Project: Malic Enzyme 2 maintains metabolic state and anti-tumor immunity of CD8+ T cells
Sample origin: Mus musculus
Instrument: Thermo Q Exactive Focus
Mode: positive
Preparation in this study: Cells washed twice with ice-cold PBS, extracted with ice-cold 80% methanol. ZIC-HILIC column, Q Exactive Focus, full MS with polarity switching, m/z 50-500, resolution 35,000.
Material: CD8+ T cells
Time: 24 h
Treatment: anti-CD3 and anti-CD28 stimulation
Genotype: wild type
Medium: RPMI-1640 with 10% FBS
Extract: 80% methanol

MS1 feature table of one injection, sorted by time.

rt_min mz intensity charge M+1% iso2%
3.25 648.381 4.5e5 1 28 -
3.25 692.407 4.0e5 1 40 -
3.25 242.284 3.7e5 - - -
3.25 234.206 3.4e5 - - -
3.25 421.259 2.4e5 - - -
3.25 416.389 2.3e5 - - -
3.25 388.317 1.9e5 - - -
3.25 118.123 1.8e5 - - -
3.25 256.300 1.7e5 - - -
3.25 270.316 1.6e5 - - -
3.25 826.501 1.4e5 - - -
3.25 586.362 1.1e5 - - -
3.27 672.409 1.1e6 2 64 -
3.27 694.423 1.0e6 2 65 -
3.27 244.264 1.0e6 1 17 -
3.27 520.333 7.9e5 1 24 -
3.27 738.449 7.0e5 2 75 -
3.27 503.311 4.7e5 - - -
3.27 604.354 4.3e5 1 23 -
3.27 782.475 3.0e5 2 91 -
3.27 804.488 2.9e5 2 64 -
3.27 281.048 2.9e5 - - -
3.27 736.433 2.8e5 1 32 -
3.27 527.661 2.4e5 3 95 -
3.27 512.986 1.7e5 - - -
3.27 585.360 1.5e5 - - -
3.27 572.358 1.4e5 - - -
3.27 571.687 1.4e5 - - -
3.27 377.233 1.2e5 - - -
3.28 650.396 9.4e5 2 81 -
3.28 584.357 7.6e5 2 54 -
3.28 562.344 5.9e5 2 42 -
3.28 86.060 2.2e5 - - -
3.28 263.056 1.8e5 - - -
3.28 630.861 1.1e5 - - -
3.30 476.307 9.1e5 1 20 -
3.30 128.954 8.8e5 - - -
3.30 628.383 8.5e5 2 69 -
3.30 606.370 8.2e5 2 59 -
3.30 540.331 4.1e5 2 55 -
